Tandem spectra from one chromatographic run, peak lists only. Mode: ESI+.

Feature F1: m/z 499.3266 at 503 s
[121.065, 11] [123.081, 11] [149.059, 14] [151.040, 12] [151.075, 42] [167.069, 21] [169.049, 24] [179.034, 56] [179.068, 15] [184.077, 12] [193.050, 17] [195.066, 78] [196.072, 12] [197.076, 10] [213.075, 20] [221.044, 100] [223.063, 36] [241.068, 13]

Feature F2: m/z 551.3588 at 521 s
[95.082, 2] [165.090, 2] [184.077, 2] [209.007, 1] [421.224, 2] [494.311, 1] [495.289, 6] [496.297, 2] [549.340, 12] [551.356, 100]

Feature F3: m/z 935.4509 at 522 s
[133.084, 2] [144.077, 1] [145.066, 3] [147.046, 12] [148.048, 1] [149.042, 1] [165.055, 1] [177.116, 2] [184.076, 5] [189.093, 2] [191.073, 4] [233.118, 1] [235.100, 1] [283.178, 1] [299.058, 1] [300.058, 1] [326.001, 1] [935.452, 100]

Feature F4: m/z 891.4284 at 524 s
[117.090, 2] [133.086, 3] [145.068, 2] [147.047, 6] [161.111, 1] [184.074, 2] [189.093, 3] [191.072, 7] [225.042, 2] [235.098, 2] [299.059, 1] [341.317, 2] [371.120, 1] [627.537, 2] [628.542, 1] [629.542, 3] [630.564, 2] [891.427, 100]

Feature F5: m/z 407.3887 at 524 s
[125.000, 13] [131.000, 4] [133.101, 7] [149.012, 6] [155.002, 7] [163.016, 9] [165.001, 5] [169.014, 5] [170.994, 5] [173.098, 19] [174.100, 6] [181.031, 5] [183.028, 7] [184.072, 100] [189.003, 17] [221.081, 6] [262.253, 11] [264.268, 18]

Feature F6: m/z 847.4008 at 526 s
[147.047, 5] [184.073, 100] [185.077, 4] [847.402, 39]

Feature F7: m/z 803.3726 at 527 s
[124.998, 2] [146.982, 11] [184.073, 100] [185.074, 5] [599.511, 3] [621.488, 15] [622.491, 6] [623.504, 4] [745.485, 9] [746.488, 3] [747.493, 2] [803.375, 11]

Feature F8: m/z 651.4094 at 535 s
[184.074, 3] [278.149, 1] [371.173, 1] [373.171, 1] [391.204, 1] [521.273, 2] [539.282, 1] [593.329, 2] [594.340, 1] [595.345, 8] [596.345, 3] [649.392, 13] [651.409, 100]

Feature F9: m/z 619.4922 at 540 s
[289.940, 5] [331.956, 7] [337.235, 29] [338.240, 8] [339.251, 100] [340.256, 19] [351.968, 3] [393.972, 9] [413.975, 10] [415.973, 8] [455.987, 15] [475.997, 13] [477.990, 23] [540.008, 56] [541.010, 5] [558.015, 17] [617.477, 28] [619.493, 99]

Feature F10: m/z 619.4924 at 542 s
[331.954, 7] [337.235, 22] [338.239, 5] [339.251, 97] [340.255, 21] [351.964, 4] [393.971, 13] [413.979, 9] [415.973, 8] [455.991, 11] [457.993, 3] [475.995, 19] [477.991, 27] [540.009, 72] [541.012, 4] [558.018, 22] [617.475, 24] [619.493, 100]

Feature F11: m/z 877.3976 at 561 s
[133.085, 4] [145.070, 3] [147.046, 17] [148.049, 4] [165.058, 4] [177.111, 4] [184.073, 100] [185.078, 8] [189.096, 2] [191.074, 12] [233.121, 3] [235.097, 2] [283.174, 3] [299.059, 6] [305.981, 5] [526.304, 2] [657.367, 3] [877.395, 70]

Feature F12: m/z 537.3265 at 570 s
[147.120, 6] [177.011, 4] [253.044, 92] [254.048, 11] [271.055, 11] [281.294, 6] [282.279, 33] [283.278, 5] [309.106, 77] [310.111, 20] [311.289, 9] [327.114, 6] [365.166, 100] [366.172, 25] [367.171, 6] [421.233, 14] [422.237, 7] [499.273, 11]

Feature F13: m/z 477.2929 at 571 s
[147.116, 13] [251.045, 9] [253.043, 100] [254.053, 9] [307.106, 5] [309.106, 38] [310.105, 12] [327.113, 5] [363.174, 5] [365.165, 13]

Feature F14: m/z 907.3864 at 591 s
[104.104, 9] [133.086, 5] [145.069, 8] [147.045, 40] [175.094, 7] [177.112, 6] [184.072, 6] [189.093, 10] [191.074, 25] [249.082, 6] [283.021, 25] [299.057, 12] [305.981, 77] [306.983, 24] [307.975, 6] [492.885, 6] [637.477, 5] [907.383, 100]

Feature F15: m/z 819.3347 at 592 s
[133.086, 3] [146.981, 3] [147.045, 4] [177.118, 3] [184.073, 100] [185.075, 2] [191.071, 3] [235.096, 2] [649.522, 2] [758.510, 2] [819.339, 38]

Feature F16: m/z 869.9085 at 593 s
[87.047, 6] [103.020, 6] [133.087, 18] [145.066, 21] [147.046, 31] [175.094, 8] [177.113, 18] [189.093, 10] [191.067, 13] [195.052, 11] [221.138, 7] [283.180, 7] [299.062, 10] [305.974, 7] [331.169, 7] [359.023, 7] [463.252, 7] [869.905, 100]

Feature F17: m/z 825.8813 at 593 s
[133.085, 10] [145.067, 4] [147.047, 22] [165.061, 7] [166.089, 5] [177.108, 4] [184.072, 100] [185.080, 9] [189.090, 7] [191.072, 12] [195.052, 4] [225.046, 6] [247.109, 4] [299.065, 6] [355.070, 4] [359.025, 4] [613.349, 5] [825.882, 37]

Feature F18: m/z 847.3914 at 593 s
[77.009, 6] [133.087, 11] [145.068, 10] [147.048, 34] [177.115, 15] [184.073, 100] [191.071, 11] [192.074, 7] [193.079, 7] [195.045, 7] [235.097, 6] [235.125, 7] [239.091, 10] [299.061, 10] [349.186, 5] [463.249, 7] [569.322, 5] [847.396, 51]

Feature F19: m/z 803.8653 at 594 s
[146.981, 29] [147.046, 16] [184.073, 100] [185.078, 5] [191.071, 7] [195.051, 5] [221.070, 3] [225.042, 7] [355.067, 3] [601.520, 7] [621.483, 11] [622.488, 3] [623.496, 11] [624.506, 4] [745.480, 9] [747.491, 7] [748.501, 4] [803.873, 20]

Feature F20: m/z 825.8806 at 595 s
[133.086, 10] [145.067, 18] [147.045, 31] [165.064, 9] [184.073, 100] [185.075, 15] [186.076, 7] [189.097, 9] [191.070, 13] [221.138, 6] [225.047, 13] [235.111, 6] [285.015, 7] [331.167, 7] [355.075, 9] [375.204, 6] [481.271, 6] [825.883, 62]

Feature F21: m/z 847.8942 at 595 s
[133.087, 27] [145.069, 18] [147.045, 30] [148.049, 11] [177.112, 10] [184.072, 100] [189.094, 13] [191.073, 19] [221.134, 6] [227.025, 8] [233.118, 7] [235.097, 7] [251.038, 7] [299.068, 7] [481.257, 10] [569.304, 8] [613.363, 8] [847.892, 50]

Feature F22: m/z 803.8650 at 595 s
[146.981, 13] [147.048, 19] [184.074, 100] [189.093, 7] [191.073, 7] [225.044, 7] [299.061, 5] [300.068, 5] [355.069, 5] [601.517, 9] [602.540, 7] [621.488, 13] [623.502, 21] [624.501, 8] [745.473, 6] [747.493, 14] [748.505, 6] [803.867, 21]

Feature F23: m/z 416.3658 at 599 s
[123.080, 8] [150.068, 28] [151.036, 5] [151.075, 100] [152.078, 23] [163.077, 6] [177.092, 7] [191.105, 26] [205.117, 4] [370.274, 5]

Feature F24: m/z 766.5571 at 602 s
[119.086, 3] [133.100, 3] [147.116, 3] [171.116, 3] [184.073, 100] [185.074, 9] [186.077, 4] [251.059, 3] [267.274, 3] [339.282, 4] [341.300, 9] [623.529, 3] [625.515, 13] [626.534, 6] [627.534, 20] [628.545, 6] [629.552, 3] [707.488, 3]

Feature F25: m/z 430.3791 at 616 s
[109.098, 4] [136.089, 6] [137.097, 7] [149.099, 8] [163.112, 9] [164.083, 33] [165.091, 100] [166.089, 5] [173.094, 6] [176.115, 3] [177.089, 10] [187.110, 4] [191.104, 3] [205.116, 9] [206.127, 6] [219.135, 3] [233.152, 4] [430.384, 13]

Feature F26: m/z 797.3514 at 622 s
[146.978, 8] [147.045, 12] [184.073, 100] [185.077, 9] [611.501, 5] [797.356, 8]

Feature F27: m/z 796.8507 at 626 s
[147.049, 7] [164.991, 4] [184.073, 100] [185.078, 4] [191.072, 9] [226.048, 6] [235.101, 5] [239.101, 4] [297.278, 5] [794.577, 4] [796.848, 19]

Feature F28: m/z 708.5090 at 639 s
[439.162, 5] [439.207, 12] [495.264, 71] [496.268, 32] [497.280, 7] [551.328, 100] [552.342, 25] [553.335, 6] [607.389, 83] [608.402, 36] [609.402, 9] [663.450, 46] [664.462, 15] [665.459, 5]

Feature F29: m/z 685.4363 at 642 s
[685.251, 1] [685.437, 100]

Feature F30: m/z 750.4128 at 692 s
[693.356, 3] [694.352, 3] [709.380, 100] [710.383, 35] [711.379, 49] [712.394, 9]

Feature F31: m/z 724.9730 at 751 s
[539.998, 3] [560.992, 5] [582.004, 11] [583.014, 3] [602.029, 6] [622.019, 7] [637.936, 4] [663.934, 4] [681.948, 10] [683.945, 28] [685.944, 11] [701.955, 100] [702.953, 14] [703.955, 47] [704.952, 5] [711.945, 18] [713.939, 6] [724.976, 4]

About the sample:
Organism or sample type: Homo sapiens
Acquired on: maXis
Sample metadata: material: plasma
Project: S aureus infection biomarkers
Tags: GNPS, Metabolomics, plasma, human
Repository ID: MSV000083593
